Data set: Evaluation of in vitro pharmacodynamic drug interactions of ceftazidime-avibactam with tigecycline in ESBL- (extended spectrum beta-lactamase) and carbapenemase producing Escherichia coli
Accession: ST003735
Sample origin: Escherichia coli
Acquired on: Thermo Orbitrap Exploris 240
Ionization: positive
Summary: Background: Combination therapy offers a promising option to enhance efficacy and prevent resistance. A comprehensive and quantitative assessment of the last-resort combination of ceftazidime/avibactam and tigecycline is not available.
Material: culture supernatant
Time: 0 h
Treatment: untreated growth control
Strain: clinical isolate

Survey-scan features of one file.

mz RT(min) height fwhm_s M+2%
337.2232 2.37 1.0e6 23 -
449.2732 2.37 9.4e5 10 -
229.1487 2.37 8.6e5 9 -
755.5096 2.37 7.9e5 7 -
356.2654 2.37 6.1e5 10 -
233.1284 2.37 6.1e5 11 -
505.3017 2.39 6.9e6 11 6
514.3230 2.39 1.9e6 48 -
378.2385 2.39 1.1e6 9 -
374.1710 2.39 7.5e5 9 -
534.2441 2.39 6.4e5 10 -
277.1179 2.40 3.1e6 10 -
245.1730 2.40 1.3e6 13 -
408.2602 2.40 9.1e5 15 -
553.2288 2.40 7.6e5 7 -
74.0963 2.40 7.4e5 13 -
229.1471 2.40 7.1e5 21 -
87.0996 2.40 7.1e5 4 -
393.1630 2.40 6.0e5 14 -
698.3956 2.42 1.3e6 11 -
659.4328 2.42 7.5e5 31 -
604.3336 2.42 7.3e5 11 -
245.1775 2.44 4.9e6 12 -
306.1082 2.44 2.1e6 7 -
288.0977 2.44 1.6e6 6 -
209.1284 2.44 8.8e5 20 -
327.1911 2.44 8.6e5 21 -
562.3805 2.44 8.3e5 23 -
560.3649 2.44 6.7e5 6 -
376.2229 2.45 3.1e6 11 -
550.2868 2.45 2.7e6 6 -
560.4013 2.45 2.4e6 21 -
599.3278 2.45 1.6e6 15 -
754.5059 2.45 1.5e6 10 -
621.3234 2.45 1.4e6 20 -
544.3336 2.45 1.3e6 17 -
525.3756 2.45 1.1e6 7 -
505.2289 2.45 7.4e5 18 -
397.2443 2.45 6.2e5 17 -
246.1830 2.47 4.7e6 15 -
572.4012 2.47 3.9e6 11 -
657.3962 2.47 1.7e6 17 -
61.2969 2.47 1.4e6 19 -
360.1932 2.47 1.2e6 15 -
521.2967 2.47 1.0e6 10 -
576.3961 2.47 9.5e5 12 -
618.3488 2.47 7.6e5 9 -
426.3072 2.47 6.6e5 7 -
489.3642 2.48 2.4e6 9 -
227.1754 2.48 1.9e6 11 -
358.2084 2.48 1.7e6 7 -
537.3754 2.48 1.1e6 6 -
231.1639 2.48 9.6e5 7 -
245.1959 2.50 3.5e6 9 -
199.1804 2.50 2.4e6 18 -
360.2126 2.50 1.8e6 105 -
245.1756 2.50 1.8e6 21 -
305.1493 2.50 1.4e6 9 -
245.1328 2.50 1.2e6 20 -
245.1988 2.50 9.6e5 15 -
377.2263 2.50 8.7e5 11 -
229.1614 2.50 8.2e5 20 -
475.3486 2.50 6.0e5 19 -
120.0807 2.51 1.6e6 20 -
245.2401 2.53 1.1e6 12 -
610.3550 2.53 6.3e5 20 -
227.1390 2.54 3.2e6 17 -
574.4171 2.54 2.0e6 12 -
558.3857 2.54 1.9e6 12 -
118.1225 2.54 1.8e6 7 -
392.1926 2.54 1.7e6 6 -
229.1472 2.54 1.1e6 8 -
231.1777 2.54 1.0e6 26 -
229.1617 2.54 9.6e5 20 -
477.2469 2.54 9.6e5 9 -
580.3817 2.54 8.7e5 13 -
245.1791 2.56 5.2e6 14 -
70.0651 2.56 3.6e6 5 -
287.1600 2.56 1.8e6 37 -
251.1431 2.56 1.5e6 7 -
461.2731 2.56 1.5e6 17 -
258.1445 2.56 9.2e5 20 -
741.4938 2.56 9.1e5 13 -
268.1291 2.57 3.4e6 9 -
252.1475 2.57 3.0e6 35 -
328.2075 2.57 9.7e5 18 -
435.2578 2.57 5.9e5 12 -
231.1625 2.59 1.4e6 24 -
251.1567 2.61 1.9e6 7 -
590.3543 2.61 6.1e5 18 -
90.0548 2.62 3.2e6 84 -
740.4905 2.62 2.0e6 10 -
306.1082 2.62 1.0e6 6 -
498.3284 2.62 8.6e5 10 -
251.1414 2.64 1.8e6 25 -
87.0997 2.64 1.0e6 9 -
468.2449 2.64 9.7e5 16 -
877.5738 2.64 6.9e5 8 -
183.1127 2.65 1.9e6 14 -
715.4224 2.65 1.1e6 21 -
